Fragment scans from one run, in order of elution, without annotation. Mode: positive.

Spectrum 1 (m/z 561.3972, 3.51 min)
Ion m/z	I
110.0731	8
195.0566	4
270.0636	4
284.8137	4
329.0706	4
380.3347	5
391.7142	5
398.3377	10
419.0845	4
457.6933	4
486.5122	5
499.0544	6
506.2740	4
531.3471	4
532.4138	6
558.3940	7
558.9725	4
561.3984	100

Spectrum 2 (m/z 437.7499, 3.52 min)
Ion m/z	I
97.1005	6
99.0470	4
129.0431	4
132.0976	4
147.0490	5
177.0564	6
199.9936	5
212.1667	4
252.9679	5
261.1548	4
307.8123	6
319.0963	4
329.8723	9
372.0928	4
399.1375	4
417.0815	7
417.2613	6
437.7486	100

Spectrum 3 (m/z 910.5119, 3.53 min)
Ion m/z	I
228.0884	5
327.1360	5
398.3369	8
433.2832	4
472.3933	4
482.1123	5
497.2827	4
522.1378	4
531.1533	4
560.3943	5
566.5972	5
639.6435	5
764.4440	4
770.4199	5
851.4901	6
853.3577	4
908.3348	6
910.5157	100

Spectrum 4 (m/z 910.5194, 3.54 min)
Ion m/z	I
111.0791	4
238.1174	2
310.1099	2
408.9236	2
514.1165	2
543.9323	2
550.0215	2
597.1012	2
599.6058	2
627.2360	2
696.0741	2
701.8220	2
749.0833	2
775.7036	2
793.3369	3
833.4324	3
908.3308	2
910.5200	100

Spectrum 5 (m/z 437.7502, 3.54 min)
Ion m/z	I
107.0780	9
127.9966	7
222.9467	10
237.9569	8
249.0761	7
254.1013	7
269.1521	8
308.2153	11
352.2971	13
354.1476	7
357.2441	9
365.2177	8
366.0064	9
397.1115	7
400.9993	9
406.0061	8
430.3514	7
437.7539	100

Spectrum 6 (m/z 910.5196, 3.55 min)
Ion m/z	I
299.1384	2
391.0273	2
393.9905	2
413.1400	2
519.1653	2
545.1965	2
569.0552	2
703.1734	2
706.4688	2
707.4326	2
715.1669	2
765.7111	2
780.2291	2
821.8370	2
823.2518	2
851.4780	2
908.5142	2
910.5189	100

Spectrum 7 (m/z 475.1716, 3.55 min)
Ion m/z	I
211.1319	4
225.0929	5
240.1306	5
299.1409	100
300.1410	19
475.1712	42

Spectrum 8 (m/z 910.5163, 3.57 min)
Ion m/z	I
107.9680	2
299.1467	1
352.1067	2
380.3300	2
385.8367	1
398.3471	2
464.9557	2
560.4027	1
593.1453	2
674.4078	1
682.1151	2
706.4557	4
782.6989	1
783.3593	1
812.9884	2
823.1000	1
824.1368	1
910.5187	100

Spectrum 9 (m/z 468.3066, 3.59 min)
Ion m/z	I
156.0764	20
254.2319	11
278.1845	12
280.0819	11
289.0620	11
332.1794	12
340.3254	15
342.8658	13
367.3029	11
392.4791	11
408.0179	13
440.4417	18
445.7330	11
446.9889	11
458.0371	14
459.2106	14
466.7571	43
468.3067	100

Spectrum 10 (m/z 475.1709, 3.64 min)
Ion m/z	I
132.1008	4
197.0958	5
225.1001	5
299.1407	100
300.1450	19
301.1596	5
358.9490	5
417.1241	5
426.0195	5
450.7227	4
472.2430	5
475.1711	31

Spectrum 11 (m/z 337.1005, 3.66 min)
Ion m/z	I
86.0923	54
112.1133	79
152.0743	65
163.0711	81
164.0710	50
179.0216	85
201.0079	65
204.0690	63
219.0141	54
221.9627	54
239.9916	50
243.0821	75
244.0831	60
272.9360	67
298.0908	52
308.1592	56
320.1824	63
331.2137	100

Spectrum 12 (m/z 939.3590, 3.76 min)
Ion m/z	I
137.0674	9
243.1145	10
250.0878	10
299.1403	100
300.1463	21
303.1307	11
355.1700	10
442.7218	10
475.1859	38
495.2158	9
500.2576	10
631.0532	10
648.8563	12
749.3820	9
753.7078	10
826.1158	10
843.3792	11
885.2562	10

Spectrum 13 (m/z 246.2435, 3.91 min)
Ion m/z	I
86.9536	5
106.0849	5
108.0813	4
116.9748	5
124.0847	4
131.0028	6
151.0433	4
169.0782	9
173.0018	5
177.0035	4
195.0601	6
212.9326	4
223.0091	5
224.0410	4
224.9025	4
225.0905	4
228.2311	15
246.2466	100

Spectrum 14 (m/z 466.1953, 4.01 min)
Ion m/z	I
161.1353	8
177.1302	7
211.1498	11
219.0935	7
251.0952	7
285.1221	9
286.1328	9
293.1115	7
346.1418	10
346.2915	8
355.2616	15
375.7320	8
406.1720	8
416.8551	7
440.8207	7
450.3148	7
460.7188	7
466.1992	100

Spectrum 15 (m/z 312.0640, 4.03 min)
Ion m/z	I
85.0285	30
86.0337	8
95.0887	11
106.0795	9
119.0751	10
149.0613	27
159.1193	9
184.1159	18
199.1416	12
201.1670	9
217.1653	10
266.9694	9
267.9156	9
280.1252	12
293.2349	10
294.1297	9
297.1740	12
312.0630	100

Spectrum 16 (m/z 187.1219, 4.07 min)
Ion m/z	I
81.0675	10
84.0369	5
118.9360	6
124.1106	5
131.0415	8
133.0652	7
140.0837	8
142.9660	8
163.1059	6
165.9022	7
172.9881	5
176.0531	5
177.0076	5
178.0036	7
181.1232	7
181.9537	12
187.1212	100

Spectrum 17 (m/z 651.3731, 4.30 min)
Ion m/z	I
120.0798	13
132.1033	11
165.0894	28
204.0826	12
337.1060	10
356.6614	12
440.9646	11
450.9166	12
468.5353	10
475.3383	100
476.3424	38
519.7514	13
527.9534	10
553.2916	10
560.8481	10
570.1060	12
614.4575	10
651.3751	66

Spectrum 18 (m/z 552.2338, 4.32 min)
Ion m/z	I
349.0731	5
357.2813	6
395.2256	22
396.2327	10
413.2379	51
414.2383	8
431.2450	13
432.2560	9
449.2621	6
493.1944	36
494.2123	7
511.2073	28
512.2134	11
527.2075	5
529.2150	100
530.1617	5
530.2164	29
531.2167	12

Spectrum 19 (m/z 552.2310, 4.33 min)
Ion m/z	I
263.0956	5
269.1047	6
395.2262	28
413.2385	45
414.2391	12
431.2476	33
432.2511	6
449.2599	6
493.1945	25
494.1993	9
511.2059	40
512.2146	7
513.2087	7
529.1614	8
529.2144	100
530.2188	33
531.2180	10
552.2302	4

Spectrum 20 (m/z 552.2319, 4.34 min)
Ion m/z	I
251.0950	5
357.2818	5
395.2267	32
396.2307	8
413.2387	59
414.2400	15
415.2448	5
431.2491	20
432.2502	9
449.2553	9
493.1904	27
494.2012	9
511.2040	39
512.2129	5
529.2164	100
530.2181	31
531.2195	11
552.2286	6

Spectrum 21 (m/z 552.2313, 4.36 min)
Ion m/z	I
395.2265	23
396.2304	13
413.2377	51
414.2436	10
431.2481	18
432.2488	7
449.2548	6
493.1942	26
494.1861	6
511.2039	39
512.2025	9
529.2136	100
530.2146	31
531.2174	9
552.2303	7

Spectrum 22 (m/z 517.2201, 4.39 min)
Ion m/z	I
142.9397	100
144.9361	9
160.9484	15
175.1499	5
265.1951	4
287.1582	5
357.2770	12
401.3417	4
438.2914	6
515.1762	5
517.2224	41

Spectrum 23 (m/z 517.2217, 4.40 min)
Ion m/z	I
142.9382	100
149.1148	5
160.9550	9
168.0384	6
175.1541	6
195.1496	5
211.1489	8
223.0588	5
290.1382	5
352.1913	5
357.2521	7
357.2765	12
397.4394	5
417.3372	8
419.3606	6
496.1934	6
514.3076	5
517.2166	43

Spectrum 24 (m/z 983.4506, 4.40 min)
Ion m/z	I
142.9401	8
357.2800	35
395.2321	9
413.2331	18
414.2410	10
431.2452	14
493.1936	34
494.1954	14
511.2027	38
512.2034	18
517.2235	8
529.2145	100
530.2084	11
531.2227	9
867.4769	14
885.4863	29
886.4874	13
983.4653	7

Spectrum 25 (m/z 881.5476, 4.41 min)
Ion m/z	I
159.1167	7
161.1313	6
173.1344	8
195.1385	6
213.1608	6
243.1745	6
337.2535	14
355.2643	96
356.2654	24
357.2785	15
373.2761	100
374.2759	27
391.2926	14
409.2946	75
410.3011	16
540.2079	7
587.9664	5
801.5543	6

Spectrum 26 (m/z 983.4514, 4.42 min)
Ion m/z	I
357.2804	56
396.2390	12
413.2415	36
414.2406	15
431.2485	23
493.1982	72
494.1947	16
511.1252	11
511.2090	70
512.2087	14
513.2020	11
513.2906	15
517.2271	19
529.2158	100
530.2176	35
885.4803	50
886.4884	26
887.4921	15

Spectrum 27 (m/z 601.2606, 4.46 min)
Ion m/z	I
116.0709	9
198.0746	9
226.0885	14
271.1103	8
272.1094	9
283.2966	8
299.1391	100
300.1453	14
303.1307	19
357.2767	22
387.3308	14
388.3425	13
404.4403	10
461.2149	10
530.2347	9
554.1174	9
598.0254	9
601.2664	24

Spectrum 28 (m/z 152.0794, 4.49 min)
Ion m/z	I
97.9692	15
101.0300	15
108.0422	21
114.0385	16
117.0445	11
123.0347	13
124.0580	17
128.0821	14
129.0631	100
133.0582	33
133.1154	15
137.0575	17
138.0234	21
138.0713	37
141.0762	18
146.0260	16
148.0294	10
150.0744	17

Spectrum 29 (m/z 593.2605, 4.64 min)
Ion m/z	I
140.0706	34
159.0327	12
229.9410	11
231.9358	14
303.1756	13
383.3268	24
401.3346	16
439.2959	14
494.1989	17
511.1961	13
533.2447	11
534.4766	13
547.2264	13
553.2621	12
555.2673	58
573.2780	100
577.3799	13
591.3070	20

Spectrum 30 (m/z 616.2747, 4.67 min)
Ion m/z	I
141.0200	15
154.9332	10
161.1339	11
189.1643	20
190.9547	15
213.9701	15
365.3210	24
383.3333	100
384.3368	52
395.2344	17
401.3467	20
402.3483	11
413.2363	38
414.2449	18
431.2444	17
493.1936	15
511.2056	34
529.2123	22

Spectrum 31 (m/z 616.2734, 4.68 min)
Ion m/z	I
154.9343	27
172.9430	28
190.9586	33
195.9632	22
213.9720	25
383.3346	100
384.3355	43
395.2304	45
401.3463	34
413.2351	76
414.2404	38
493.1927	45
511.2022	99
512.2081	22
513.2047	19
529.2173	51
552.2369	21
553.2332	20

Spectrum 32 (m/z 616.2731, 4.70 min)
Ion m/z	I
136.9218	17
154.9315	24
172.9400	21
175.1521	15
213.9694	23
383.3315	50
384.3397	28
395.2278	48
396.2275	16
401.3403	26
402.3433	20
413.2417	76
431.2464	34
493.1914	56
511.2070	100
512.2069	44
529.2160	37
552.2417	28

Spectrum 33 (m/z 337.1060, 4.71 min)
Ion m/z	I
85.0243	9
137.1327	4
151.1565	4
156.9995	7
170.0069	5
170.9909	5
194.1016	6
235.0842	5
239.1796	4
249.0535	11
253.0725	6
258.1684	5
277.2108	6
293.0648	5
297.1562	6
317.1254	6
335.1080	5
337.1053	100

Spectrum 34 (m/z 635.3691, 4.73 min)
Ion m/z	I
143.9884	12
175.1567	12
213.9689	16
231.9807	21
241.0475	15
245.0440	12
329.1296	13
357.2770	17
411.2189	15
459.3460	22
481.6866	12
509.1605	17
509.1859	18
571.2465	36
572.0089	14
572.2310	14
633.3676	30
635.3773	100

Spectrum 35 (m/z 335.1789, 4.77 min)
Ion m/z	I
120.0857	79
125.0952	63
131.9160	89
151.9962	63
204.0324	58
227.9616	89
229.0570	66
242.2533	63
254.0835	61
255.1317	66
259.0833	63
269.0199	89
274.0699	68
279.2425	71
282.7079	100
308.1764	66
324.1009	61
331.9166	63

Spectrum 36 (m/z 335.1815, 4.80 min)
Ion m/z	I
99.9876	83
148.0464	62
150.0634	83
151.0633	69
170.9633	83
175.0040	72
195.1171	97
199.9722	100
207.0811	76
246.9211	66
254.2032	93
263.0817	69
266.9793	90
271.1226	69
280.2442	100
317.1591	79
323.0075	90
328.9039	79

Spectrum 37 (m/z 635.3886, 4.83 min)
Ion m/z	I
124.0791	10
170.0925	8
182.0992	8
201.1656	8
203.0204	8
214.9677	10
217.0355	11
224.1118	8
232.1306	11
232.9846	22
266.9339	9
309.2653	8
459.3482	51
465.2001	9
482.1095	8
580.5983	17
581.9206	8
635.3826	100

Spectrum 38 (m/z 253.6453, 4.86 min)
Ion m/z	I
154.0778	6
161.1387	11
170.0078	6
170.0822	6
187.1088	9
191.1039	5
196.1109	7
206.1154	8
210.1298	6
215.1191	34
219.8528	6
224.1261	100
225.1323	6
232.9371	9
233.1314	53
241.0011	7
242.1410	6
245.1392	6

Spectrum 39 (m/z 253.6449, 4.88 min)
Ion m/z	I
159.1216	5
173.0886	5
178.1059	8
187.1080	19
195.1001	5
196.1114	8
197.1020	5
197.1442	7
206.1135	9
210.1292	9
215.1225	37
224.1264	100
230.0837	8
233.1339	36
235.7780	6
235.8522	6
240.1873	5
245.1381	20

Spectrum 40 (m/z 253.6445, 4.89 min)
Ion m/z	I
85.0266	7
162.1353	7
195.1039	6
197.1126	6
206.1153	21
215.0911	9
215.1294	20
220.1243	8
224.1275	100
225.1246	8
226.1225	7
227.1278	8
233.1294	82
234.1213	9
235.8091	8
242.1382	16
244.8204	7
245.1453	8

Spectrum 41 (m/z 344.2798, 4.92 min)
Ion m/z	I
83.0825	5
85.0294	13
95.0135	7
136.9295	5
183.1782	8
191.0857	5
201.1288	5
247.1078	6
251.1223	5
255.9273	6
281.1107	5
283.1491	5
286.9189	5
325.2575	6
329.2248	5
342.1283	6
342.2707	12
344.2848	100

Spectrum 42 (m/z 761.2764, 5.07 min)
Ion m/z	I
213.1369	6
241.1372	8
242.1376	6
272.1452	5
284.0961	4
297.1262	8
299.1061	9
299.1405	100
300.1449	22
475.0825	5
475.1754	91
476.1314	4
476.1774	24
477.1703	4
583.2644	4
584.2629	6
759.3038	10
761.2761	5

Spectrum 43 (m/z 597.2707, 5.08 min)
Ion m/z	I
81.0706	6
162.0579	8
208.0598	9
251.1262	9
286.0829	6
297.0713	8
297.1291	11
300.1429	6
312.1382	10
341.2954	16
393.1714	6
464.9799	7
468.0301	6
539.6403	9
554.0526	7
577.3246	6
595.2836	15
597.2755	100

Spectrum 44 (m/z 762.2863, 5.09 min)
Ion m/z	I
162.9254	4
226.1130	6
241.1360	20
271.1035	5
271.1514	6
297.1286	12
298.1314	4
299.1392	100
300.1456	30
475.0959	5
475.1727	99
476.1732	29
476.2134	6
513.0111	4
583.2564	12
584.2503	7
610.9308	4
759.2825	8

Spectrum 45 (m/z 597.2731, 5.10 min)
Ion m/z	I
160.0489	5
161.1340	5
162.0569	9
208.0597	6
224.1011	5
285.1246	7
297.1277	14
298.1233	5
299.1390	6
311.1344	8
325.8322	5
355.2589	7
387.3500	5
415.0494	6
511.2298	5
518.3193	5
581.3947	5
597.2684	100

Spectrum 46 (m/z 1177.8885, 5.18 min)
Ion m/z	I
357.2809	100
358.2822	24
359.2854	5
375.2903	10
785.5935	26
786.5947	14

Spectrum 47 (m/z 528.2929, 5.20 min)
Ion m/z	I
95.0857	14
103.0397	10
106.0524	21
146.0819	10
282.8885	9
285.2436	38
286.2393	10
341.3039	20
358.2828	10
413.2336	14
449.2508	14
450.2648	17
490.2023	10
491.2815	10
499.4585	11
510.2822	18
526.3287	13
528.2923	100

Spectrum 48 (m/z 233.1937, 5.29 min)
Ion m/z	I
84.9554	6
144.9923	8
175.0110	7
185.9619	7
209.0626	8
211.9917	7
212.9896	6
214.1231	6
217.1228	7
217.1483	5
218.1601	11
221.1107	8
233.1922	100

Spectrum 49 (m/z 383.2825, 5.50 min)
Ion m/z	I
85.0277	19
111.1197	8
117.9985	8
135.1180	9
185.1321	7
197.1293	8
199.1303	9
249.0944	7
306.1629	10
317.2872	8
325.2512	8
336.9881	7
337.1076	10
345.2784	11
346.3067	9
381.1146	8
381.2477	10
383.2780	100

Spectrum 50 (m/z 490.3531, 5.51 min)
Ion m/z	I
79.0596	12
143.1520	11
145.0429	11
159.1190	11
201.0123	14
277.0103	12
339.2749	13
368.2599	11
381.2154	12
401.1611	24
402.2742	12
419.1792	11
437.1831	29
442.1974	16
477.1083	12
487.2943	42
488.2959	11
490.3516	100

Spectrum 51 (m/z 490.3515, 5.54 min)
Ion m/z	I
85.0281	17
171.1222	6
216.9895	7
227.1183	9
227.2885	7
275.1522	6
330.6685	6
401.1740	9
419.1693	6
420.9774	6
424.4425	6
425.0316	6
437.1905	6
441.0604	8
447.9859	6
448.1035	6
487.2882	9
490.3575	100

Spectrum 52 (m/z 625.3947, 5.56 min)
Ion m/z	I
477.9888	4
540.0013	10
558.0172	5
622.0294	100
623.0334	31

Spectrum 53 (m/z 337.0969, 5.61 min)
Ion m/z	I
85.0270	68
157.0853	88
165.0814	62
183.1411	88
203.0395	94
203.0547	88
250.1887	100
264.2655	62
271.1577	59
277.2145	94
278.2226	62
285.1534	71
290.2139	100
293.8187	65
317.0773	85
322.3213	68
329.9005	71
334.7564	62

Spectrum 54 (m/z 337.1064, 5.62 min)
Ion m/z	I
81.0705	5
107.0891	9
119.0877	8
130.8859	8
135.0127	9
137.0096	7
176.9857	9
192.0230	5
213.0730	5
228.1274	6
237.1532	6
261.0994	10
265.1313	8
273.1367	5
317.2097	5
323.6736	10
335.1924	5
337.1058	100

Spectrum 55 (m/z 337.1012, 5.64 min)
Ion m/z	I
80.9401	7
110.9737	6
147.1161	5
149.0630	9
161.1368	7
175.0418	5
197.0953	6
212.0917	6
212.1211	6
222.0852	6
269.0673	7
295.2139	5
318.6580	12
320.9928	5
331.2154	8
332.2321	5
333.2219	5
337.1042	100

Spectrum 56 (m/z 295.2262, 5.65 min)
Ion m/z	I
86.0966	6
107.0829	9
119.0823	8
120.0842	9
133.1044	6
137.1103	5
144.1077	6
148.1213	7
149.1333	9
162.0116	9
194.9527	6
215.9143	6
219.2177	7
255.1404	9
255.2501	8
259.1529	6
260.0203	6
295.2256	100

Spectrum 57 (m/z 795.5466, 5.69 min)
Ion m/z	I
86.0946	4
87.0598	5
155.0146	5
165.0394	4
266.8754	5
284.0212	5
286.9056	4
365.1637	4
377.1259	4
404.7833	5
501.4435	6
538.5322	11
617.1697	4
702.1472	5
771.6890	4
791.5731	5
793.5035	5
795.5440	100

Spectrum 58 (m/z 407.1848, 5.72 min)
Ion m/z	I
101.0589	8
132.0791	6
150.1347	5
184.0625	5
185.0949	5
229.0474	7
264.2786	5
295.9840	5
337.1104	5
347.7075	5
358.1296	6
360.0260	6
369.2686	6
371.1032	7
376.0514	6
404.7011	6
405.0988	6
407.1838	100

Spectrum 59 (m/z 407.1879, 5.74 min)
Ion m/z	I
95.0835	8
126.0257	14
142.0357	10
147.1140	7
148.0093	8
151.0643	10
201.1717	11
241.1240	10
253.9425	8
288.0768	8
293.2112	7
319.1096	7
339.2318	7
352.7368	11
360.2525	7
366.0924	13
377.1662	9
407.1836	100

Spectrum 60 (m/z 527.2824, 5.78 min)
Ion m/z	I
106.0486	18
142.9387	100
144.9357	9
155.0103	7
184.0766	8
246.9572	7
258.1145	7
341.3052	82
342.2998	7
342.3316	8
387.2938	8
417.3265	8
421.2784	14
486.5254	7
508.3052	10
509.2678	7
524.3660	9
525.2851	9

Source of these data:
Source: Homo sapiens
Instrument: impact
Preparation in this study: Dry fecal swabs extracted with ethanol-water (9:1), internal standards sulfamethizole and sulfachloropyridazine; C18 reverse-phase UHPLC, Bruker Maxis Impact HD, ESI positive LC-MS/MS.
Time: day 0
Material: feces
Clinical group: healthy
Extract: ethanol-water (9:1)
Method: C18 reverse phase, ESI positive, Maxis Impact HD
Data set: Malawi Legume Study
Tags: Stool, metabolomics
